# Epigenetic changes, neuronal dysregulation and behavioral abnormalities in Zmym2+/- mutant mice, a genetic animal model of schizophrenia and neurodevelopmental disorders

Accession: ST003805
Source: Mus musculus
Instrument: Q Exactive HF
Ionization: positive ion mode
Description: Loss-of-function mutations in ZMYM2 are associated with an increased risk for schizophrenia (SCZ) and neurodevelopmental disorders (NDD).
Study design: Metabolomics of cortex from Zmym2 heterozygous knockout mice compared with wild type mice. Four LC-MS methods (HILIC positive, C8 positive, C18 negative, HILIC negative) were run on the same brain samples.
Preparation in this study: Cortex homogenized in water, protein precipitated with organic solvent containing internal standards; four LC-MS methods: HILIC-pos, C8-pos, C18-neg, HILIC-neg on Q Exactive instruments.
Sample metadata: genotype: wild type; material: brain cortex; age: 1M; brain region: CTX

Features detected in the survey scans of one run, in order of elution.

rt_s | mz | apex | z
487 | 196.170 | 9.0e5 | -
487 | 114.067 | 1.3e6 | -
487 | 130.050 | 2.4e6 | -
487 | 198.186 | 1.6e6 | -
487 | 247.167 | 1.4e6 | -
488 | 130.086 | 4.0e5 | -
488 | 169.059 | 8.4e5 | -
489 | 120.102 | 2.3e6 | -
489 | 100.076 | 2.1e6 | -
489 | 87.044 | 8.3e5 | -
489 | 76.076 | 7.5e5 | -
489 | 110.027 | 5.4e5 | -
489 | 158.027 | 4.5e5 | -
489 | 198.186 | 1.7e6 | -
489 | 196.170 | 1.0e6 | -
489 | 101.071 | 1.0e6 | -
489 | 124.087 | 1.7e6 | -
489 | 90.055 | 1.5e6 | -
489 | 110.027 | 6.1e5 | -
489 | 185.027 | 4.8e5 | -
490 | 90.091 | 4.1e5 | -
490 | 101.071 | 1.8e6 | -
490 | 86.060 | 9.9e5 | -
490 | 168.006 | 1.9e6 | 1
490 | 84.911 | 3.2e5 | -
491 | 148.073 | 1.5e6 | -
491 | 224.986 | 5.7e5 | -
491 | 198.185 | 1.9e6 | -
491 | 114.067 | 1.4e6 | -
491 | 186.030 | 8.7e5 | -
491 | 152.032 | 7.1e5 | -
491 | 230.980 | 3.0e5 | -
491 | 145.170 | 2.8e5 | -
491 | 191.040 | 2.7e5 | -
491 | 101.071 | 2.2e6 | 1
491 | 100.076 | 2.0e6 | -
491 | 207.014 | 1.4e6 | 1
491 | 151.048 | 9.0e5 | -
492 | 148.073 | 1.4e6 | 1
492 | 86.060 | 9.8e5 | -
492 | 87.044 | 8.8e5 | -
492 | 156.077 | 5.6e5 | -
492 | 101.071 | 2.1e6 | 1
492 | 170.062 | 5.3e5 | -
492 | 171.077 | 3.5e5 | -
493 | 187.037 | 7.5e5 | -
493 | 232.154 | 4.3e5 | -
493 | 85.048 | 3.5e5 | -
493 | 185.039 | 3.5e5 | -
493 | 147.080 | 9.0e5 | -
493 | 131.053 | 2.7e6 | -
493 | 114.066 | 1.3e6 | -
493 | 231.124 | 3.2e5 | -
494 | 100.076 | 2.0e6 | -
494 | 199.048 | 6.7e5 | 1
494 | 161.092 | 5.2e5 | 1
495 | 87.044 | 7.6e5 | -
495 | 147.080 | 5.7e5 | -
495 | 76.076 | 1.0e6 | -
495 | 70.065 | 7.0e5 | -
496 | 186.036 | 2.4e6 | -
496 | 87.044 | 6.5e5 | -
497 | 118.087 | 6.0e5 | -
497 | 185.029 | 2.8e5 | -
497 | 114.067 | 1.9e6 | -
497 | 148.080 | 1.4e6 | -
497 | 76.076 | 1.4e6 | 1
497 | 100.076 | 2.2e6 | -
497 | 70.065 | 1.3e6 | 1
497 | 229.059 | 5.9e5 | -
498 | 102.128 | 9.3e5 | -
498 | 118.086 | 5.9e5 | -
498 | 88.039 | 3.9e5 | -
498 | 76.076 | 1.5e6 | -
498 | 185.035 | 4.0e5 | -
498 | 114.067 | 1.9e6 | -
499 | 100.076 | 2.1e6 | -
499 | 87.044 | 5.7e5 | -
499 | 169.058 | 9.1e5 | -
499 | 198.185 | 1.7e6 | 1
499 | 196.170 | 1.0e6 | -
500 | 132.102 | 4.6e5 | -
500 | 203.139 | 7.0e5 | 1
500 | 255.085 | 4.0e5 | -
501 | 132.102 | 6.8e5 | 1
501 | 144.982 | 3.0e5 | -
501 | 198.185 | 1.8e6 | -
501 | 84.044 | 6.0e5 | -
501 | 102.128 | 8.2e5 | -
502 | 196.170 | 1.0e6 | -
502 | 125.091 | 8.5e5 | -
503 | 100.076 | 2.1e6 | -
503 | 187.108 | 5.6e5 | 1
503 | 102.128 | 7.9e5 | -
503 | 247.154 | 3.3e5 | -
503 | 104.071 | 1.5e6 | -
503 | 268.052 | 2.0e6 | 1
503 | 247.172 | 1.4e6 | -
503 | 125.091 | 1.2e6 | 1
504 | 104.071 | 1.6e6 | -
